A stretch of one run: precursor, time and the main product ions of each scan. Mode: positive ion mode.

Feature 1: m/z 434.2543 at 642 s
[167.9973,41.4] [170.9844,9.4] [375.0472,12.0] [379.2061,5.5] [386.1347,11.0] [416.2379,13.6] [416.2961,7.7] [417.2373,19.7] [434.2579,100.0]

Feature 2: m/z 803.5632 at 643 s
[184.0738,13.6] [217.1105,13.3] [231.2126,11.6] [277.2112,15.4] [329.2297,13.2] [338.2754,18.2] [493.3851,17.5] [523.3329,23.5] [524.3363,12.7] [617.4942,10.5]
[619.4599,15.9] [620.4794,16.9] [623.5269,9.5] [624.5116,19.8] [744.4657,17.9] [745.4780,11.6] [800.7725,9.8] [803.5618,100.0]

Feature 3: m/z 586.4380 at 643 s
[250.0594,2.8] [306.1245,2.6] [324.2114,3.7] [342.2230,2.5] [362.1946,5.8] [418.2490,24.1] [419.2583,4.7] [474.3135,100.0] [475.3156,30.7] [476.3186,4.4]
[530.3808,20.5] [531.3774,8.5]

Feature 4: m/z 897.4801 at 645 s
[219.1832,5.0] [367.1475,4.9] [415.1666,10.9] [416.1758,8.2] [471.2444,13.6] [563.2250,83.1] [564.2343,30.1] [565.2304,14.6] [619.2944,100.0] [620.3040,37.8]
[621.3121,12.7] [622.2902,9.2] [675.3517,49.4] [676.3553,31.6] [677.3723,8.1] [731.4420,9.2] [732.4313,5.1] [767.3342,5.6]

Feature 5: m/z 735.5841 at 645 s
[204.1834,16.0] [237.2207,19.2] [279.1273,23.7] [391.2632,100.0] [392.2664,27.1] [409.2692,13.4] [462.3521,13.5] [493.3942,17.7] [494.3468,14.8] [521.3986,36.3]
[522.4006,20.3] [539.4102,17.7] [599.5054,30.5] [623.4398,17.1] [651.5277,29.4] [651.5634,15.2] [732.4103,32.8] [735.5930,35.4]

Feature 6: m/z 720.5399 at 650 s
[221.1360,10.4] [278.1440,10.2] [287.1677,11.2] [324.1452,14.0] [452.3088,14.6] [478.2867,21.3] [496.2919,20.8] [564.4197,18.9] [565.4302,10.2] [576.4978,15.6]
[577.5236,44.9] [603.5303,12.3] [608.4229,32.4] [609.4249,19.2] [703.4757,18.4] [717.5013,12.2] [718.4684,10.9] [720.5349,100.0]

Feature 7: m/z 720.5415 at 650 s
[175.1463,7.6] [297.2777,8.6] [298.2144,7.6] [372.2495,11.2] [377.3025,7.5] [409.3796,9.4] [431.0641,7.7] [453.2142,7.6] [496.2932,28.7] [549.3995,10.9]
[561.4817,8.7] [577.5156,23.7] [579.5285,7.8] [608.4127,54.9] [609.4267,15.0] [717.5049,13.5] [718.6058,9.8] [720.5386,100.0]

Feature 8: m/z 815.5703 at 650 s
[236.0282,27.4] [239.0397,6.7] [249.2585,8.4] [337.2830,7.1] [339.1883,6.8] [516.2005,9.0] [598.4983,9.8] [599.4971,17.6] [601.5166,100.0] [602.5217,49.5]
[603.5311,16.9] [637.5759,7.7] [637.6161,19.3] [652.3558,6.7] [685.9774,7.5] [740.4770,10.3] [812.5396,10.8] [813.5956,10.1]

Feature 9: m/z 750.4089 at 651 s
[234.2302,6.5] [308.2462,5.2] [310.2781,6.4] [409.3275,4.6] [424.4844,6.7] [599.5373,4.7] [608.4115,9.0] [709.3803,100.0] [710.3821,88.5] [711.3090,4.8]
[711.3820,84.5] [711.4796,4.5] [712.3866,23.9] [733.5438,6.5] [734.5404,5.2] [747.4885,5.9] [747.5315,4.8] [748.5310,4.5]

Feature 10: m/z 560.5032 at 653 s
[206.1970,8.7] [207.1929,7.8] [232.2254,11.1] [234.2191,25.0] [255.2043,3.6] [282.2746,10.8] [317.1688,14.7] [398.7401,4.4] [423.8428,5.3] [447.1909,9.9]
[518.4433,7.2] [540.4845,5.1] [541.4178,7.4] [557.4025,8.7] [557.4670,5.6] [560.5043,100.0]

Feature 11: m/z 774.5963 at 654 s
[184.0790,18.7] [219.1738,20.5] [221.0879,24.0] [223.0661,14.7] [223.1062,11.9] [267.0825,15.7] [285.0952,19.8] [293.1830,23.7] [305.1862,17.4] [359.0243,13.5]
[360.0291,11.2] [365.1639,11.1] [511.3548,88.6] [512.3615,60.4] [553.4156,17.4] [555.4182,36.0] [556.4479,11.8] [774.6028,100.0]

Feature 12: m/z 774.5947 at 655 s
[184.0740,18.5] [219.1749,12.3] [224.2516,10.8] [292.1946,12.6] [293.1944,13.0] [299.0629,16.7] [310.2822,13.5] [511.3559,100.0] [511.4086,11.6] [512.3666,51.5]
[519.4407,10.2] [555.4254,12.1] [556.4255,14.1] [575.5215,13.9] [595.5773,11.6] [717.5164,13.5] [772.5723,12.9] [774.5847,67.3]

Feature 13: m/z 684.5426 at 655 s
[193.0465,19.7] [211.0556,11.2] [221.0450,12.2] [227.0352,14.8] [239.0557,100.0] [239.1099,25.4] [240.0567,13.8] [295.1163,30.3] [301.0669,13.4] [320.1813,12.5]
[354.1856,11.7] [384.1355,14.0] [423.3100,12.2] [455.1300,15.5] [456.2050,13.7] [495.2707,10.9] [615.4787,10.6] [667.6406,15.8]

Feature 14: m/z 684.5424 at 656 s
[195.0616,12.6] [221.0533,33.7] [223.0613,12.0] [238.0605,12.2] [239.0575,100.0] [240.0576,13.3] [257.0655,8.6] [280.1570,9.2] [295.1239,10.2] [297.1171,8.6]
[332.9553,9.1] [373.3064,8.9] [447.2889,9.5] [452.2863,8.5] [495.2850,9.0] [616.5343,32.0] [617.5325,18.8] [618.5641,10.9]

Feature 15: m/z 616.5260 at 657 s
[200.1569,11.2] [204.1067,6.0] [262.2574,8.1] [301.2163,7.6] [323.1908,7.6] [333.2350,6.3] [338.1087,5.5] [395.4174,5.7] [404.2537,6.1] [497.4451,3.7]
[558.4460,2.7] [560.5107,3.3] [561.5112,7.9] [585.4923,2.3] [616.5330,100.0]

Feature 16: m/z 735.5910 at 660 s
[233.1254,19.4] [269.2345,19.2] [279.1395,19.1] [329.2495,26.5] [391.2620,100.0] [391.3305,19.6] [392.2704,33.1] [409.2698,31.9] [497.2840,45.9] [498.2830,33.3]
[521.3943,34.5] [522.4006,21.5] [575.5057,23.9] [576.4998,17.0] [599.5079,18.0] [651.5406,19.4] [652.5303,24.4] [732.5503,19.1]

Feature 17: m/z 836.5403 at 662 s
[236.0298,100.0] [246.1034,12.1] [341.0366,10.4] [360.1656,12.1] [429.9789,11.5] [473.3031,9.6] [572.3303,10.9] [575.5057,10.5] [599.5004,13.0] [602.5320,10.5]
[623.5087,17.3] [624.4944,14.2] [633.0798,11.7] [714.5476,9.9] [723.4946,28.0] [766.4368,10.9] [833.5453,19.7] [833.6208,12.3]

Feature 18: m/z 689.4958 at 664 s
[175.1080,3.7] [197.0814,10.8] [222.0433,3.8] [241.0706,20.5] [245.2298,4.6] [329.2757,4.0] [375.3297,3.9] [465.2686,6.5] [549.3007,3.7] [577.3718,19.3]
[578.3721,6.3] [579.3871,7.1] [579.4439,4.6] [580.4009,4.2] [633.4278,4.9] [686.4302,7.8] [687.3938,4.1] [689.4971,100.0]

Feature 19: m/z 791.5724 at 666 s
[239.2359,16.8] [263.2348,15.6] [279.2340,28.0] [281.1057,19.6] [484.4579,18.7] [491.3781,36.2] [492.3897,22.7] [515.3699,18.5] [575.5095,100.0] [576.5074,96.0]
[577.5182,26.8] [602.5270,20.6] [787.5495,17.1] [787.6211,16.4] [789.5714,20.0] [789.6386,18.3] [789.7573,20.9] [791.5803,56.7]

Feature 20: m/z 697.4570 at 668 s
[276.2605,17.4] [278.1790,13.7] [315.3102,14.3] [324.1868,19.6] [325.1998,33.7] [351.2443,17.6] [380.2982,16.4] [399.2373,17.2] [406.2934,19.6] [412.4077,19.6]
[577.5323,15.7] [597.4816,35.4] [639.4980,100.0] [640.5008,54.8] [641.4922,15.3] [695.2999,15.5] [695.4814,17.6] [697.4475,17.6]

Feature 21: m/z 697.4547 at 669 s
[193.0777,9.5] [199.1098,10.2] [277.1825,11.1] [295.1736,9.8] [325.2248,12.9] [329.2237,15.0] [352.2444,17.6] [433.2233,10.2] [511.2437,13.0] [522.3630,13.5]
[556.3185,13.1] [639.4944,100.0] [640.4955,84.4] [641.5018,11.7] [642.4985,11.6] [650.4395,12.0] [677.4700,10.2] [695.5397,12.5]

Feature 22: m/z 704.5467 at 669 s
[226.0434,15.7] [246.1197,17.0] [286.1468,65.0] [304.1549,30.5] [322.1671,57.0] [350.1633,24.5] [351.1593,17.8] [434.2900,58.3] [453.2142,17.6] [462.2884,21.4]
[463.2988,17.0] [561.4985,38.6] [562.5034,20.3] [563.5106,21.6] [591.3816,26.9] [639.4974,100.0] [640.4977,26.3] [701.5584,17.0]

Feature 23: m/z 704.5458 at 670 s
[245.1221,20.4] [263.2356,25.1] [286.1420,29.0] [287.1512,18.6] [304.1575,45.3] [305.1602,16.9] [322.1629,100.0] [350.1603,26.9] [416.2825,18.1] [434.2857,23.7]
[462.2806,50.2] [463.2913,30.1] [561.4879,55.5] [562.4908,48.0] [592.4351,15.3] [639.4899,19.0] [640.5225,17.4] [704.5540,18.4]

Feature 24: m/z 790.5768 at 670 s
[178.1656,7.8] [185.0791,7.7] [193.1540,7.6] [217.0886,7.5] [233.1698,7.9] [379.2805,13.1] [461.1465,11.6] [548.3978,13.3] [575.5068,100.0] [576.5012,41.3]
[594.9236,7.6] [611.5146,9.3] [678.4608,15.3] [709.5803,8.0] [739.5052,11.7] [771.5568,8.7] [787.5938,7.8] [790.5838,55.4]

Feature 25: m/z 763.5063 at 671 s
[184.0750,24.8] [225.0430,30.8] [239.0946,29.1] [240.0982,25.0] [299.0597,100.0] [300.0658,28.5] [301.0614,87.7] [302.0579,24.4] [357.0638,28.5] [359.0245,56.8]
[360.0287,37.4] [361.0302,75.3] [415.0320,27.0] [417.0389,49.3] [431.0879,33.5] [621.4830,51.2] [622.4891,30.4] [719.4631,25.7]

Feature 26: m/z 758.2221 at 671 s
[184.0748,59.9] [225.0423,26.9] [239.0947,26.9] [281.0508,32.3] [285.0098,12.1] [299.0624,100.0] [300.0607,19.3] [301.0550,9.7] [341.0172,21.5] [355.0709,36.9]
[359.0276,39.7] [360.0311,28.5] [361.0298,10.7] [415.0369,39.3] [416.0388,18.7] [417.0383,10.3] [429.0862,17.2] [503.1158,12.7]

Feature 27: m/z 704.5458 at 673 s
[245.1159,27.6] [279.1948,24.1] [286.1423,75.8] [304.1561,61.3] [322.1648,87.8] [323.1691,32.4] [327.0767,26.0] [350.1632,100.0] [351.1650,33.7] [359.0290,24.2]
[368.1731,36.5] [377.3152,39.6] [434.2908,79.7] [453.2317,24.6] [462.2842,83.4] [561.4959,40.8] [562.4905,28.9] [591.3942,32.1]

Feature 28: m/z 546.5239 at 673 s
[206.1917,71.5] [207.1949,13.2] [227.1332,9.8] [234.2230,100.0] [253.2359,8.8] [255.2340,10.6] [262.2527,12.3] [299.0546,10.9] [312.3241,11.7] [474.2941,12.8]
[528.4769,7.9] [530.5594,8.5] [542.6189,4.1]

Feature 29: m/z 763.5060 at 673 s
[184.0697,46.5] [185.0714,19.6] [207.1701,21.6] [225.0533,17.2] [239.0992,37.9] [241.0915,29.2] [282.0484,21.4] [300.0677,30.0] [355.0651,18.9] [356.0672,20.4]
[359.0274,61.7] [383.2845,18.6] [409.2824,17.9] [417.0451,33.7] [439.2155,16.9] [599.5087,33.2] [621.4785,100.0] [719.4579,47.7]

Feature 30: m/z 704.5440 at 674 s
[286.1428,85.4] [287.1451,20.4] [304.1513,56.7] [322.1644,100.0] [323.1693,17.9] [332.1428,20.8] [350.1583,39.6] [355.0626,16.5] [377.3193,21.1] [393.3123,16.8]
[434.2893,47.2] [462.2849,44.9] [480.3006,25.7] [561.4883,57.9] [562.4896,26.6] [580.3649,28.9] [592.4108,19.5] [704.5485,18.9]

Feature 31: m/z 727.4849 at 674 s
[224.1085,11.9] [315.2334,14.7] [339.2754,13.9] [397.3792,11.8] [401.2179,16.8] [438.0083,13.8] [453.2072,16.4] [482.2606,13.8] [540.1189,14.8] [561.4958,17.4]
[563.4868,18.3] [583.4657,40.2] [584.4721,30.1] [668.6820,12.8] [681.4597,20.0] [707.4901,15.6] [713.5298,13.5] [727.4875,100.0]

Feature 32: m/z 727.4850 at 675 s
[184.0734,10.9] [243.1409,8.9] [297.2729,10.3] [309.2903,10.0] [321.2405,9.5] [449.3128,9.3] [506.9876,10.9] [561.4766,11.8] [562.4994,23.5] [580.3628,9.2]
[583.4726,23.7] [584.4800,20.8] [590.3758,12.3] [681.4428,9.7] [685.4429,13.9] [707.5132,9.7] [725.5083,9.1] [727.4845,100.0]

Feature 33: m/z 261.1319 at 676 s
[187.1171,9.8] [189.0903,11.4] [189.1188,4.1] [201.1472,6.6] [204.1131,9.4] [216.1214,4.9] [261.1323,100.0]

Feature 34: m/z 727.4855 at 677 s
[237.0786,8.6] [241.1353,5.6] [323.2312,5.6] [327.0858,7.5] [365.3250,6.5] [392.3071,7.1] [412.3323,5.5] [453.2221,7.5] [561.4955,6.9] [580.3693,7.5]
[583.4927,6.6] [584.4744,15.3] [585.4717,6.9] [587.5121,10.0] [670.2927,5.5] [707.5059,14.8] [725.5009,7.9] [727.4807,100.0]

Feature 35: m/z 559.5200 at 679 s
[224.0655,6.8] [321.9915,9.1] [382.3465,3.8] [461.2805,9.0] [493.0021,4.4] [503.3672,7.9] [506.4133,4.4] [515.3264,7.1] [540.5108,3.5] [557.4938,7.6]
[559.5230,100.0]

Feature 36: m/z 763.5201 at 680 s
[184.0786,22.7] [371.2513,13.1] [438.2948,16.9] [496.3257,14.0] [504.3321,13.3] [551.3300,20.8] [563.3604,14.5] [579.3585,14.6] [607.3964,20.6] [607.4759,13.3]
[608.2639,21.4] [608.3983,21.9] [621.4838,44.8] [641.9406,16.6] [664.3280,100.0] [665.3610,22.4] [666.3187,32.2] [719.4618,30.8]

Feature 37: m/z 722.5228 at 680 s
[439.2079,3.8] [495.2669,67.8] [496.2726,16.0] [497.2737,3.3] [551.3292,100.0] [552.3328,35.6] [553.3320,7.0] [579.3596,2.5] [607.3932,70.2] [608.3935,28.6]
[609.3981,9.0] [647.4297,2.9] [663.4566,19.6] [664.4542,11.7] [685.4359,66.1] [686.4392,7.8] [705.4934,2.6]

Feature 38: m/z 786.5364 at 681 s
[172.0902,10.7] [183.0641,10.2] [184.0732,76.6] [185.0770,18.9] [440.2215,9.9] [495.2646,33.8] [496.2734,20.7] [551.3291,92.0] [551.3917,9.8] [552.3397,48.5]
[553.3339,16.4] [575.5046,15.3] [607.3955,100.0] [608.4016,49.3] [663.4546,31.4] [664.4658,13.9] [784.1279,10.8] [784.4977,21.2]

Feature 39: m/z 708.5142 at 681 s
[301.2325,6.9] [355.1968,6.5] [495.2686,36.0] [496.2682,18.4] [497.2723,7.1] [535.3026,7.2] [551.3273,94.3] [552.3328,42.4] [553.3339,16.9] [607.3909,100.0]
[608.4023,24.8] [609.4058,8.4] [609.4420,8.0] [647.4259,15.6] [663.4621,47.5] [664.4921,11.5] [665.4609,6.3] [687.4590,15.0]

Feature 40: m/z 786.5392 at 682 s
[184.0733,72.3] [185.0764,8.9] [495.2682,40.6] [496.2760,8.7] [551.3279,100.0] [552.3296,46.0] [553.3511,6.8] [607.3943,90.1] [608.3884,31.0] [609.4025,7.7]
[625.4221,6.5] [663.4558,37.0] [664.3583,6.9] [664.4601,10.9] [665.4648,19.8] [665.5273,6.0] [666.3105,6.4] [784.4883,9.6]

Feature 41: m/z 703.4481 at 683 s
[279.2469,3.9] [285.0080,5.7] [303.0274,3.6] [327.0836,11.1] [337.1510,3.5] [355.0685,14.1] [453.2170,3.6] [495.2683,5.5] [551.3321,9.3] [559.5354,5.6]
[561.4835,13.4] [562.4866,3.9] [579.3614,5.6] [580.3763,4.8] [607.4011,5.3] [685.4399,100.0] [686.4436,33.7] [687.4446,8.3]

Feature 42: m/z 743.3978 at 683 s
[264.2430,6.2] [337.2730,3.9] [355.2180,6.6] [550.0840,5.9] [551.3349,22.2] [552.3299,6.9] [599.5045,20.9] [600.5045,12.6] [607.3856,4.1] [608.4080,4.3]
[684.1407,4.5] [685.4388,100.0] [686.4405,53.8] [687.4411,21.6] [688.4373,3.9] [740.6711,4.5] [741.3412,4.2] [741.5161,4.3]

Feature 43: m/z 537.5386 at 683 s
[245.2284,3.5] [281.3001,10.1] [282.2805,100.0] [283.2822,16.2] [284.2869,2.9] [299.3095,11.8] [310.3238,2.7] [311.3065,2.4] [466.1698,2.1] [476.2878,2.6]

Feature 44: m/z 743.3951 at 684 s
[241.1651,5.6] [255.1281,6.5] [263.2317,7.6] [264.2470,5.5] [306.2822,5.8] [307.2708,5.3] [463.2867,8.1] [495.2650,10.6] [496.2690,6.6] [552.3315,5.4]
[599.5068,19.3] [600.5065,9.1] [603.5207,6.1] [607.3937,13.4] [663.4529,9.1] [685.4359,100.0] [686.4374,54.0] [687.4480,8.6]

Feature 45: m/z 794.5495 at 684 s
[183.1352,7.5] [231.1782,7.8] [305.0202,6.8] [495.2676,39.5] [496.2710,13.3] [551.3285,100.0] [552.3324,22.9] [553.5600,6.0] [607.2304,6.2] [607.3928,87.8]
[607.5172,7.4] [608.3923,40.8] [663.4560,23.5] [753.3506,8.4] [757.3463,8.7] [764.5253,7.7] [790.5641,5.8] [790.7623,7.6]

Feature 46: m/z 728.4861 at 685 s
[551.3387,2.1] [554.3436,2.0] [562.5015,3.0] [608.3975,3.8] [609.3948,2.3] [685.4379,100.0] [686.4434,48.4] [687.4377,9.3] [728.4940,14.1]

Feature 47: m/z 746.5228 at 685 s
[180.1359,13.9] [189.1666,11.0] [212.0252,12.1] [239.0954,11.0] [295.2320,15.0] [303.1892,11.7] [319.2271,11.8] [345.2220,12.0] [436.3386,10.8] [510.3427,11.3]
[551.3292,39.3] [601.5369,10.8] [607.3898,26.4] [663.4532,9.7] [685.4476,100.0] [686.4454,61.4] [743.5155,23.8] [744.5521,15.0]

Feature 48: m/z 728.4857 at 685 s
[235.0937,5.0] [495.2726,3.9] [584.4738,2.3] [609.3940,3.9] [685.4370,100.0] [686.4465,34.3] [687.4531,9.8] [704.4579,3.3] [726.7095,2.0] [728.4936,16.4]

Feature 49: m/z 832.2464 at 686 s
[173.0769,13.3] [206.1448,14.4] [221.0954,12.8] [236.0215,11.3] [239.0926,36.7] [241.0965,13.8] [285.0128,27.3] [299.0591,24.9] [300.0670,24.0] [355.0759,100.0]
[356.0746,34.9] [357.0842,13.1] [359.0405,18.2] [360.0323,14.0] [415.0369,41.0] [420.0107,10.8] [429.0780,12.4] [685.4385,11.7]

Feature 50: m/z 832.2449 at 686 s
[221.0891,15.5] [225.0432,15.8] [239.0970,15.9] [241.0905,9.2] [281.0522,19.4] [285.0080,17.1] [299.0609,53.7] [301.0669,9.2] [326.9744,9.9] [344.9728,14.2]
[355.0722,100.0] [356.0719,33.2] [359.0253,33.3] [360.0292,15.8] [371.1079,8.9] [415.0354,18.8] [429.0909,12.8] [830.6599,9.8]

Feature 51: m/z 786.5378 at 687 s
[184.0752,100.0] [185.0807,14.6] [309.2719,9.7] [420.3384,9.7] [495.2629,26.7] [534.3332,10.6] [551.3320,23.6] [552.3363,9.2] [575.4855,10.7] [575.5334,10.3]
[576.4995,13.5] [607.3971,26.7] [607.4745,10.6] [608.4108,11.4] [727.4781,14.4] [783.5638,19.4] [783.8567,11.1] [784.4832,23.2]

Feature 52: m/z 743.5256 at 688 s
[274.1470,8.0] [307.2675,9.3] [327.1613,8.8] [355.2194,14.1] [449.3182,7.5] [463.2845,100.0] [464.2873,20.6] [465.2869,10.8] [599.5157,8.6] [600.5037,12.6]
[673.4700,9.0] [685.4381,17.7] [686.4413,13.9] [686.4825,6.9] [722.5928,7.8] [729.9867,7.4] [741.5035,43.6] [743.5216,51.3]

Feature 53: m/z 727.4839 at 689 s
[167.1390,2.5] [283.1737,2.4] [317.2038,2.4] [379.2621,2.3] [383.3847,2.4] [445.2737,3.1] [496.2784,3.2] [552.3409,2.7] [561.4952,2.4] [580.3616,2.9]
[583.4724,2.8] [682.4506,5.7] [685.4368,32.3] [686.4471,11.6] [687.4407,3.5] [706.5079,4.6] [724.7576,2.4] [727.4834,100.0]

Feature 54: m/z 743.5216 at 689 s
[197.0877,8.5] [355.2270,15.0] [463.2831,100.0] [464.2836,17.1] [482.2657,7.3] [495.2646,7.4] [502.3026,7.7] [560.2527,7.2] [599.5022,21.6] [600.5139,13.2]
[603.4045,9.3] [685.4302,7.4] [685.6161,10.0] [686.4393,13.5] [698.4764,7.3] [741.5138,68.9] [741.5778,14.3] [743.5211,40.8]

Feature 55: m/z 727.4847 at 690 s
[332.1052,4.1] [335.2170,3.9] [385.3036,3.1] [392.2988,3.8] [433.3275,4.1] [475.3355,4.1] [561.4896,4.0] [580.3520,3.4] [581.3495,3.6] [584.4729,6.2]
[685.4371,22.8] [686.4361,9.5] [687.4366,7.0] [688.3365,3.2] [688.4432,4.1] [695.3578,3.5] [706.5026,4.6] [727.4820,100.0]

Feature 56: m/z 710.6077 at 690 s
[198.1376,11.0] [241.1605,10.8] [251.1902,10.5] [284.3005,9.5] [379.3373,100.0] [380.3451,45.6] [386.4057,9.9] [395.3352,11.9] [470.4137,9.0] [495.2603,12.6]
[537.2832,9.0] [551.3276,28.9] [552.3344,15.8] [553.3365,16.4] [607.3892,18.1] [608.4064,13.8] [645.5748,9.5] [663.4535,30.8]

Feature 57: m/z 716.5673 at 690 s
[205.0496,13.5] [301.0663,13.5] [308.3013,17.4] [319.2520,9.5] [404.1735,11.1] [433.3153,26.2] [435.3243,100.0] [435.3984,12.4] [436.1162,13.3] [436.3284,28.4]
[549.0358,17.6] [573.4707,12.9] [575.4955,12.2] [607.4691,14.7] [634.5737,11.8] [713.5847,9.7] [714.5204,12.0] [716.5638,27.3]

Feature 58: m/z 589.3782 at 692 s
[211.1440,28.2] [217.2018,12.8] [225.1680,16.6] [226.1646,13.8] [234.2214,100.0] [235.2189,18.6] [239.1852,27.0] [242.1963,14.6] [253.1974,25.0] [293.2282,45.4]
[294.2243,18.6] [307.2366,15.9] [324.2827,12.3] [347.2496,12.4] [369.2348,14.4] [377.3178,96.3] [378.3271,66.2] [587.5428,30.2]

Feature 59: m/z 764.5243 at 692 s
[184.0726,36.0] [185.0755,17.5] [233.1922,14.3] [263.2454,14.7] [264.2394,14.3] [580.3616,17.7] [599.5005,29.9] [621.4868,100.0] [622.4744,30.8] [705.4976,25.8]
[706.4946,23.4] [706.6133,14.0] [708.6301,15.4] [719.4489,14.8] [760.5634,19.7] [761.0499,34.0] [761.5640,24.3] [762.5182,29.9]

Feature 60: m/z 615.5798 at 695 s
[354.2878,6.6] [489.3194,2.5] [493.4614,7.1] [508.3508,7.5] [535.6510,7.3] [582.4837,9.5] [599.3167,3.3] [615.5848,100.0]

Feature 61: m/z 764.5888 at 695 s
[513.3089,16.9] [538.3543,20.8] [599.4570,19.9] [599.4997,20.8] [621.4890,33.1] [622.5098,25.0] [641.5223,18.4] [650.4556,17.6] [705.5066,18.6] [705.6439,19.1]
[706.4945,20.3] [706.6328,100.0] [707.6460,72.3] [708.6310,27.8] [760.5311,18.2] [762.5089,22.9] [762.5932,39.2] [762.6614,21.4]

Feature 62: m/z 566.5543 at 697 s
[196.2039,12.0] [208.2062,100.0] [209.2056,9.7] [210.8620,3.5] [226.2197,8.1] [227.2209,4.0] [236.2345,12.4] [237.2376,3.4] [253.1076,4.0] [254.2482,7.2]
[264.2663,6.6] [282.2764,5.8] [310.3142,3.5] [358.3840,4.2] [478.5328,4.0] [484.9360,2.8] [563.3853,3.0] [564.3867,3.1]

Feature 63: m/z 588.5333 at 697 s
[211.1575,5.8] [253.1966,10.1] [282.2817,11.7] [293.2263,7.0] [297.1986,10.5] [349.2964,10.5] [377.3192,7.8] [378.3214,5.9] [499.9911,5.4] [532.4355,5.1]
[540.2919,8.6] [540.5602,6.2] [572.3599,3.5] [586.1986,3.3] [587.0208,3.2] [588.5361,100.0]

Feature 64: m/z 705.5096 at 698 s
[239.2288,51.7] [299.0627,42.0] [307.2964,44.3] [343.1614,42.6] [359.0287,44.9] [382.2225,54.5] [393.3101,46.0] [453.2226,68.8] [454.2106,48.9] [495.2739,43.2]
[561.4874,83.0] [580.3751,45.5] [603.4280,43.8] [603.4957,39.8] [641.5118,80.7] [646.8778,43.2] [703.3999,43.2] [705.5115,100.0]

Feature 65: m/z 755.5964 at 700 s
[184.0753,100.0] [217.1398,8.7] [233.1728,14.9] [235.1683,12.1] [283.0464,12.0] [297.2753,35.7] [360.2578,10.6] [372.2366,12.0] [482.3741,9.6] [488.3191,8.6]
[563.3823,10.9] [581.4252,9.6] [615.5128,10.8] [616.5063,12.4] [641.5157,30.4] [642.5114,26.0] [694.5917,12.4] [721.5429,8.7]

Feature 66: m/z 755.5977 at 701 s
[184.0763,48.2] [263.2507,9.4] [297.2737,10.8] [300.2951,14.5] [331.2090,11.0] [371.2416,14.7] [422.1612,11.8] [441.3222,8.0] [447.2919,8.5] [505.3268,9.2]
[558.4306,12.2] [600.0260,9.3] [641.5119,100.0] [642.5449,14.6] [681.4213,15.3] [685.5619,13.4] [745.0580,9.2] [755.5897,9.4]

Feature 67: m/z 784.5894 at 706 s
[184.0752,100.0] [186.0818,7.5] [433.3208,9.6] [440.2256,8.6] [447.3095,10.2] [528.3292,7.7] [573.3699,9.6] [575.4993,11.3] [576.5078,16.7] [577.4899,7.9]
[583.4037,10.5] [598.4962,13.4] [599.4901,12.5] [642.5433,7.9] [694.5532,9.0] [727.4767,11.7] [780.6182,17.0] [782.5927,12.1]

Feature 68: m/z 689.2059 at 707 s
[225.0462,29.6] [227.0388,34.8] [239.0958,55.3] [299.0589,33.7] [300.0591,27.1] [301.0636,44.3] [341.0158,43.7] [342.0215,47.4] [343.0196,33.4] [356.0713,46.3]
[357.0664,38.7] [359.0301,56.8] [360.0300,100.0] [361.0269,79.3] [362.0241,28.0] [420.9943,31.0] [429.0869,50.1] [431.0935,65.7]

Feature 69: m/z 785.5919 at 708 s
[184.0742,100.0] [184.1223,10.6] [185.0869,11.2] [197.0836,10.2] [197.1308,9.8] [229.1937,13.6] [332.2127,11.5] [419.0028,10.5] [504.2531,10.5] [525.8430,11.7]
[553.8567,11.0] [576.5031,10.0] [647.4817,10.5] [717.5279,9.9] [782.4847,9.3] [782.5554,10.9] [783.6053,19.5] [785.5898,24.2]

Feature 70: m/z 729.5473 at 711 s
[196.0632,3.6] [264.2777,3.6] [266.2653,6.0] [271.1000,3.7] [279.2767,3.7] [282.2767,4.1] [292.3036,5.6] [449.3192,3.7] [553.4203,3.6] [613.5178,5.6]
[685.4301,5.7] [686.4478,4.3] [711.6730,4.0] [725.6198,3.6] [725.7933,4.7] [727.4893,13.9] [727.5848,6.5] [729.5482,100.0]

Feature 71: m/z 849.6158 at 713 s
[251.1304,10.1] [265.2628,10.1] [272.2230,12.9] [355.0682,18.3] [376.1833,12.0] [437.3345,10.4] [545.3703,12.2] [575.5070,13.2] [607.4717,15.4] [609.4860,11.4]
[613.3905,11.9] [614.3845,12.6] [655.4426,10.6] [721.4636,12.3] [807.9984,12.3] [846.6013,14.1] [847.0934,11.1] [849.6110,100.0]

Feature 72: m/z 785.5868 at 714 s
[184.0739,100.0] [186.0763,12.2] [195.1155,12.7] [254.9813,8.7] [325.2192,8.5] [359.0342,9.1] [389.2565,14.1] [478.3271,9.7] [506.3288,8.8] [526.3481,10.0]
[554.3653,9.8] [667.4917,8.3] [690.4736,10.8] [699.4810,8.3] [743.4579,8.7] [783.5248,10.4] [783.7443,9.2] [783.9035,9.3]

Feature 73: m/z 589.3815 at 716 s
[211.1500,9.0] [213.1666,6.3] [214.1608,6.2] [223.1545,7.9] [225.1665,9.3] [237.1800,9.1] [239.1853,7.9] [242.2088,6.4] [251.1792,26.5] [252.1897,26.9]
[253.1937,37.7] [282.2272,7.4] [292.2069,7.0] [294.2402,6.2] [297.2653,8.5] [377.3187,100.0] [378.3301,15.1] [587.5546,22.8]

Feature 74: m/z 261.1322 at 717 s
[244.1638,7.4] [247.1348,10.4] [256.8900,7.3] [261.1298,100.0]

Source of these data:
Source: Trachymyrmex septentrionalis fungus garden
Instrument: maXis
Method: C18 reversed phase, ESI, maXis Q-TOF
Material: fungus garden
Extract: dichloromethane/methanol
Dataset: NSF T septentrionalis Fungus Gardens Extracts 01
